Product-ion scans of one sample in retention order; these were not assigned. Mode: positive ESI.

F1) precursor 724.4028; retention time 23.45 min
457.2858 999
659.4376 877
705.4426 808
700.3567 802
447.1173 766
625.6711 716
626.7118 668
470.9662 630
668.2220 623
578.4646 518
534.4355 510
694.5471 454
681.3837 432
423.3008 357
574.1140 347
568.3152 323

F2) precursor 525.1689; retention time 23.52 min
469.1133 999
525.1746 902
239.0446 540
413.0512 239
337.0206 234
470.1162 230
141.0687 171
227.0448 141
393.0833 84
283.1069 80
159.0791 78
169.0745 62
240.0480 62
295.1070 51
175.0138 44
414.0547 41
313.1171 33
221.0342 30
147.1156 28
91.0536 27
338.0241 26
471.1174 21
184.0717 21

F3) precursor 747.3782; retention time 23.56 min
184.0542 999
731.4916 184
659.3015 172
606.8862 158
730.6992 74
463.3155 67
547.2123 62
738.4105 59
691.2266 52
305.2913 51
605.7894 51
231.2052 51
735.4636 45
328.3729 44
226.0322 41
563.4226 34
703.2357 33
575.4966 33
274.1841 25
674.6396 25
665.9720 23
644.2991 22
381.3750 22

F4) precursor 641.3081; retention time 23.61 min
585.2448 999
529.1825 340
584.2430 321
528.1813 244
396.0876 112
641.3055 103
395.0860 89
527.1785 71
397.0927 49
339.0238 46
473.1224 43
394.0857 40
525.1514 39
340.0276 39
472.1171 35
583.2370 33
581.2167 32
341.0310 28
423.3181 22
338.0226 21

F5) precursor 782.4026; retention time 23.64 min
723.5605 999
599.7714 408
361.2828 308
700.2496 236
584.1259 234
765.3226 232
668.5037 214
660.5394 203
725.9473 142
595.3120 137
741.3251 132
571.1713 125
323.1101 118
658.5100 102
640.4963 102
669.6539 91
400.1481 83
662.7399 82
626.3924 74
498.1482 67
651.1346 67
468.2028 65
752.0443 62
184.0808 60
764.1462 45

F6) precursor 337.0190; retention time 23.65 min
163.0164 999
141.0453 457
226.9766 318
255.1028 290
83.0312 289
238.9756 255
221.0285 185
129.0963 149
306.9377 146
151.0580 109
187.1387 105
325.9087 104
320.0846 101
240.1181 89
174.9989 87
301.2992 83
130.9954 81
257.0187 57
209.0217 50

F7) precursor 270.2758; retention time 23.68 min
270.2757 999
158.1519 362
229.9206 31
239.9156 8

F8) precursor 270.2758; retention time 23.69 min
158.1304 999
159.2042 117
252.2837 99
224.1844 60
184.1679 45
223.2372 44
238.2624 33
253.1325 32
235.2082 30
112.0091 24
234.2615 21

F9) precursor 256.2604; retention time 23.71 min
238.1981 999
220.2245 344
239.2226 342
163.0953 197
85.0892 166
213.9026 158
195.1295 130
142.0638 111
224.1277 91
203.0360 78
180.1483 77
177.0501 69
198.1328 63
109.0908 58
173.0974 50

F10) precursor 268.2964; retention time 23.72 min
251.2663 999
250.1892 451
223.1717 202
209.0043 110
97.1156 93
196.1782 59
154.1152 54
222.2000 53

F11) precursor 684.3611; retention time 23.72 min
583.2395 999
359.0228 626
341.0132 537
149.0428 379
221.0808 366
582.2363 339
569.3938 325
225.0393 301
527.1793 288
285.0055 273
355.0650 190
526.1745 180
281.0460 148
299.0569 134
400.9790 133
639.2990 123
395.0863 118
394.0829 92
525.1643 91
239.0923 88
393.0778 72
147.0629 60
337.0200 56
324.9819 54
266.9973 53
207.0294 50
418.9897 48
631.5531 41

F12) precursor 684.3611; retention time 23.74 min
429.1113 999
639.4730 286
355.0873 188
599.2294 133
341.0821 101
666.4107 82
624.3254 74
569.3730 67
638.7416 60
522.3395 48
221.1128 48
627.7063 44
563.8196 44
502.2377 44
596.5176 42
622.5346 42
626.4434 39
414.0539 36
382.2064 35
494.3169 34
602.4553 34
628.3909 33
580.5122 33
469.5562 31
377.2027 30
536.4401 28
429.8412 28
586.5146 28

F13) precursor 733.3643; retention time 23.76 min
605.3452 999
184.0100 345
604.3533 317
716.5769 206
549.5743 54
661.1199 48
717.5151 46
674.3063 45
677.2235 42
606.0917 40
671.9816 39
185.0657 34
645.2543 32
704.5483 31
576.4280 28
699.3737 26
715.4542 25
698.4370 25
702.4484 25
718.1947 25
705.5215 25
529.4873 24
657.6482 24
650.0852 23
556.8684 21
453.1747 21
523.5630 21
649.1581 21

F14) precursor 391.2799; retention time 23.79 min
250.9818 999
279.0878 273
148.9143 206
261.1279 75
113.1365 65
166.9719 61
373.2808 52

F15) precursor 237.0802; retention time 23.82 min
195.0332 999
116.9665 774
134.9767 100
237.0803 68
152.9870 29

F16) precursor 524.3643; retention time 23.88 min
506.4284 999
184.0403 865
469.1648 581
507.5841 48

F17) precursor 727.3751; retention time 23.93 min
669.3710 999
709.4474 100
667.5360 64
710.5151 61
700.3706 61
628.5967 48
666.5825 39
629.6873 35
671.0342 34
682.8219 29
695.2716 28
365.1999 21
570.7966 20

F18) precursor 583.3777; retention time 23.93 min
219.1712 999
527.1782 238
526.1749 63
395.0858 62
394.0845 55
471.1163 40
338.0221 36
163.1095 33
339.0241 30
337.0187 27
393.0803 27
470.1129 23

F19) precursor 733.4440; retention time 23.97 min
184.0706 999
191.1401 281
135.0786 272
311.2903 94
185.0741 90
133.0844 47
124.9984 39
124.9361 29
312.2933 27
114.0534 26
149.0939 25
163.1459 21

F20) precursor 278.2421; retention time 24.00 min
278.2419 999
201.0415 21
107.9653 17
198.0203 16
125.0948 15
217.9542 15
150.0696 14
124.9170 14

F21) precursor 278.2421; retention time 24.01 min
260.1406 999
243.1543 749
261.0410 547
204.1857 235
221.1625 195
236.1734 173
250.2294 159
222.2303 141
235.1191 132
195.9512 131
166.2016 128
194.1786 96
164.2117 62
217.1436 58
108.1095 34

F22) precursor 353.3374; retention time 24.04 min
109.0998 999
123.1152 704
151.1460 539
111.1154 447
137.1306 430
97.1000 415
95.0844 395
191.1767 344
149.1304 251
127.1100 187
165.1615 158
125.1308 153
193.1923 118
177.1612 111
135.1150 106
163.1459 93
179.1765 85
121.0996 82
233.2233 77
107.0842 62
205.1918 58
207.2079 56
275.2697 46
317.3151 42
247.2381 42
167.1409 39
139.1461 34
125.0943 32

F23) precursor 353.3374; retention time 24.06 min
151.1656 999
335.2555 856
193.1816 764
317.3435 690
123.0961 578
109.0825 554
191.1324 483
165.1376 449
137.0912 433
95.0891 309
125.1192 259
275.2434 245
233.1695 233
207.2489 229
179.1767 215
309.3685 201
111.1398 163
97.0940 153
293.3359 144
219.2259 131
247.2960 125
291.2815 120
221.2571 117
177.1396 115
163.1270 88
127.0750 84
153.1776 71
211.1766 70

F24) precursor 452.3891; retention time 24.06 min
133.0841 999
280.2959 996
239.1459 326
298.3055 288
258.2756 226
434.2959 204
177.1093 166
151.0943 100
435.3662 75
97.0999 74
111.1149 66
378.2669 63
411.7820 59
376.0560 49
302.9620 46
117.0894 42
449.5521 41
267.1796 39
176.8495 39
217.8996 38
371.0337 37

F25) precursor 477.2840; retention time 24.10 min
459.3501 999
460.2639 995
357.1929 367
391.9833 233
415.1414 190
373.1439 185
417.1854 163
468.1830 129
393.0497 123
419.2374 121
351.2268 118
420.7318 111
438.7002 105
418.1578 96
413.3591 94
421.7353 91
397.3000 88
415.9307 88
362.2905 85
398.8336 79
429.2737 78
431.3548 74
405.2981 67
444.7681 66
319.2581 59
348.1216 59
301.2338 58
434.2392 57

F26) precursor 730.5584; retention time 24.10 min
133.0841 999
184.0705 882
330.9561 674
177.1095 165
390.0284 155
117.0893 148
97.0998 114
329.9549 83
191.1399 60
131.0691 45
164.9168 40
239.0370 38
124.9976 37
111.1149 32
510.1158 32
163.0837 32
360.9619 31
373.1475 31
716.6148 31
348.9605 30
358.6699 30
372.0280 29
701.8530 29
574.2741 28
661.9611 27
206.9479 27
120.0187 25

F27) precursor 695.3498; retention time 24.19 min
635.5096 999
610.3298 638
678.3978 480
597.5793 393
637.5534 316
677.2498 233
636.6977 220
651.3383 216
479.3220 207
621.9540 207
676.4348 203
648.1351 183
371.0401 160
633.3770 155
315.3549 132
575.4598 131
595.4409 112
634.8666 105
184.0223 104
659.1433 104
686.1844 102
334.9648 102
312.8368 94
553.8369 88
652.1952 80
435.8280 79
565.5208 79
619.6059 79

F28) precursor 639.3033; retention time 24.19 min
583.2402 999
527.1784 343
582.2374 210
639.3022 154
526.1755 151
394.0841 87
395.0859 75
393.0806 49
471.1167 32
337.0189 31
338.0221 29
470.1140 27
525.1721 22
339.0238 22

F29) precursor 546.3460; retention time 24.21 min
487.2724 999
104.1058 648
146.9798 285
341.3007 194
443.2462 28
133.0841 22

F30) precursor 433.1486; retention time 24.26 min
98.9830 999
210.9470 354
433.1480 330
208.9502 263
377.0877 79
320.9145 76
322.9119 60
244.9938 46
212.9441 45
321.0247 25

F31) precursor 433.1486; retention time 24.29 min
377.0853 999
320.9074 768
322.8925 520
318.9650 98
211.0207 61
208.9947 50
415.3931 43
416.2707 24
373.1815 23
245.0380 20

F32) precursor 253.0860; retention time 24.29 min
168.9818 999
229.9206 630
108.9252 550
116.9665 432
195.0334 384
132.9611 207
150.9537 163
192.9995 152
239.9146 144
109.0998 139
95.0844 130
126.9353 95
235.1274 86
196.1681 81
235.1644 76
235.2007 75
211.1448 64
211.0296 62
123.1154 61
217.1924 48
150.9705 46
207.1705 44
197.1316 41
119.0841 40
137.1308 39
207.2060 38
98.0957 36
204.0844 34

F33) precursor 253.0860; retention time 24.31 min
194.9962 999
235.1504 814
210.9521 755
192.9827 392
217.1235 205
59.0758 196
207.2165 104
225.2255 92
177.0775 84
236.0987 73
169.0230 59
181.1227 52
209.1718 52
151.0174 50
175.1124 39
142.9872 38
121.1459 37
197.0644 35
179.1799 32
111.1472 29
147.1080 26
141.0713 24
153.0878 23
127.0809 22
137.1161 21

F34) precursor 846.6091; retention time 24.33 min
661.6868 999
759.6348 271
828.7589 216
829.5823 105
605.6088 101
639.6504 91
761.4896 86
641.3532 68
786.5719 64
590.6379 61
562.2520 57
604.2503 53
324.3161 52
804.2706 50
811.7814 48
564.4365 47
801.6102 44
784.6840 44
490.1483 42
659.5569 42
472.9604 41
269.1637 40
802.3716 39
628.4996 39
741.3442 38
792.8264 37
774.6099 36
554.3351 35

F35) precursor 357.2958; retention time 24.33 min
316.8537 999
357.2957 950
296.2908 497
267.9641 315
326.8488 281
227.9219 265
115.0374 223
101.0586 109
95.0842 94
255.1337 85
109.0997 76
287.0017 75
167.0836 59
301.1184 57
237.9183 55
317.8591 50
298.8413 48
276.8126 47
239.2328 47
123.1152 46
137.1306 31
133.0830 27
279.1326 26
339.2328 25
165.1602 24
128.9514 23
91.0530 23
191.0824 22

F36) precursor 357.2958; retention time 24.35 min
245.0834 999
296.3447 524
339.2153 434
115.0440 293
227.1607 234
340.3043 167
132.9594 96
313.2112 70
311.9492 66
321.1479 65
315.2349 63
265.2137 56
348.8325 56
113.1194 51
269.2902 46
297.1126 45
281.2704 41
309.9896 37
325.1569 35
299.9789 32
241.2092 32
251.0373 30
197.1328 29
343.2032 25
286.0947 24
259.1948 23
217.1741 22
223.1975 22

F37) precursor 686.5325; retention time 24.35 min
133.0842 999
177.1097 164
117.0895 132
361.0205 89
97.0998 88
359.0229 70
149.0425 65
225.0398 59
341.0143 51
184.0709 47
111.1159 44
221.0817 39
131.0686 35
343.0152 33
342.0105 29
468.2423 29
487.2746 27
95.0839 26
104.1060 25
360.0226 24
221.1361 23
355.0591 21
526.1250 21
131.8375 20

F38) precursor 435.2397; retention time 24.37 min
98.9830 999
379.1773 896
210.9472 230
208.9504 81
212.9438 72
435.2457 71
228.9995 70
323.1154 60
183.0390 48
124.9983 40
184.0706 34
322.9112 29
281.2992 29
353.3210 24

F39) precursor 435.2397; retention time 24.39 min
379.2067 999
323.0047 748
320.8926 316
324.9056 301
417.2929 136
211.0129 78
375.2446 57
229.0769 43
212.9237 34
393.2060 26
208.9995 25

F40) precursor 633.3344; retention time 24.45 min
615.4977 999
433.2324 722
573.3146 649
575.4237 621
548.3126 409
616.4818 397
587.4333 314
576.4413 307
265.2918 298
475.2141 297
301.2406 290
546.3038 262
517.3536 238
623.8707 224
501.2365 223
522.4076 221
610.9039 208
551.2047 203
215.0787 201
602.6377 198
295.0995 195
588.5530 185
572.2333 180
597.4601 176
341.0851 172
247.2286 170
314.3340 168
601.3449 163

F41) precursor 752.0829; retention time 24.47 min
143.0681 999
562.2421 761
115.0738 413
184.0705 341
171.0628 191
133.0842 148
653.4706 140
185.0738 104
277.2102 101
654.4756 94
283.2568 77
385.8801 73
414.2278 68
106.8580 67
259.7302 64
600.5085 63

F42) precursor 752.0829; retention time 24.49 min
735.0052 999
733.4758 68
653.6592 56
735.8086 56
562.3511 51
171.0750 43
716.0428 40
717.2540 35
392.2925 34
666.7441 22
694.0184 20
593.3958 20
708.2362 20

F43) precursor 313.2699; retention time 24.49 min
313.2697 999
95.0843 343
109.0997 243
257.2439 198
123.1152 130
97.0999 111
103.0740 56
111.0426 50
239.2327 48
137.1306 44
111.1153 32
105.0320 32
101.0583 32
91.0530 31
255.8852 30
117.0894 23
183.0986 22
129.0527 22
151.1454 21
193.0981 21
271.1591 19
125.0944 18
121.0998 17
149.1303 17
159.0775 16
159.1354 14
179.1768 14
173.1508 13

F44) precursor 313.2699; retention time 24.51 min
257.2445 999
239.1950 917
295.2831 599
281.2939 479
205.0339 353
123.1068 244
253.2247 225
267.1786 206
296.3389 133
91.0883 120
109.1438 106
137.1169 91
183.0659 91
111.0904 76
193.0614 75
263.2090 75
209.1523 72
235.0711 71
181.1244 61
282.1382 56
271.1978 54
254.0409 51
221.1576 48
277.2501 47
292.6877 47
97.1119 44
137.9142 37
147.0482 37

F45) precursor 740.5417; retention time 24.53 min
723.4503 999
309.1978 363
681.4769 100
680.3024 38
705.3397 37
682.4561 34
655.7437 33
699.0939 25
659.3030 24
710.4785 23
724.8127 22
441.3669 21
730.9479 21
435.3339 20

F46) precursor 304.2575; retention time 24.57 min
286.2953 999
287.1557 979
243.9576 581
295.3357 495
214.9540 476
174.0023 297
166.1766 264
258.0410 252
212.2423 213
203.1442 184
115.0717 179
248.2536 169
214.2196 158

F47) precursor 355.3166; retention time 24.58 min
285.0060 999
109.0999 634
295.1907 613
313.2006 341
103.0741 300
266.9960 200
104.0775 111
355.3180 76
320.2988 64
199.0706 63
95.0842 50
123.1155 43
268.9738 41
127.1100 38
97.1002 36
111.1154 34
332.9147 33
151.1470 32
296.1942 30
286.0065 30
339.0332 29

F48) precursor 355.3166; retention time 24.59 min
109.1000 999
337.2954 902
127.0587 699
295.1384 516
267.0324 249
338.2608 227
255.1462 108
103.1077 76
296.1148 54
281.2916 42
245.2955 35
104.0361 33
176.1316 33
320.2370 29
253.2365 29
299.1403 25
194.1176 24
284.9918 23
81.0915 20

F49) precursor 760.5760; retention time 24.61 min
183.9450 999
575.6253 181
743.5507 172
742.6343 162
606.3719 99
505.1025 92
281.0854 86
675.3933 79
504.2531 51
431.1952 50
547.4365 48
716.1169 46
282.1607 46
621.0791 34
724.3773 33
283.0339 32
725.5245 32
676.2290 32
430.1294 31
356.1312 31
503.0675 31
735.5083 29
415.1994 29
677.4012 28
632.8131 28
673.0061 27
714.4065 25
662.4613 25

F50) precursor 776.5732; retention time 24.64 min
591.6682 999
184.0501 556
758.5833 380
759.6986 326
678.8538 210
604.5491 177
691.3478 165
714.5508 133
616.0372 104
502.0822 92
681.4570 90
689.6871 90
253.0538 90
503.8055 81
196.0462 80
732.4434 73
618.4996 73
635.6700 72
273.2495 71
259.2682 69
450.3055 65
716.3060 65
654.3545 62
716.9348 58
721.5538 56
661.3278 52
582.2596 49
740.9375 44

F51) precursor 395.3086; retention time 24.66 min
395.3144 999
377.2589 260
354.2209 162
378.2875 86
335.2098 67
359.3003 47
339.3119 43
337.2958 40
367.7566 30
386.2847 23
352.3104 21
349.3105 19
363.3695 16
274.0063 15
169.1433 14
285.0906 13
283.2669 13
353.1203 13
368.4203 11
275.3131 11
291.1768 11
213.2063 11
307.0783 10
311.3159 10
137.1217 9
265.1909 9
239.2030 9
109.1070 9

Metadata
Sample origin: Homo sapiens
Mass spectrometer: LTQ Orbitrap Velos
Study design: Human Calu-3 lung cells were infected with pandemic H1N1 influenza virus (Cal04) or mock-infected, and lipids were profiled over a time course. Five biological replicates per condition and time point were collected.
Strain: Calu-3
Method: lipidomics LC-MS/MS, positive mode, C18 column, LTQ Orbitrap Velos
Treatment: pandemic H1N1 influenza virus (Cal04)
Material: cultured lung cells, lipid extract
Extract: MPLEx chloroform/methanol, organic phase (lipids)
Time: 0 h
Data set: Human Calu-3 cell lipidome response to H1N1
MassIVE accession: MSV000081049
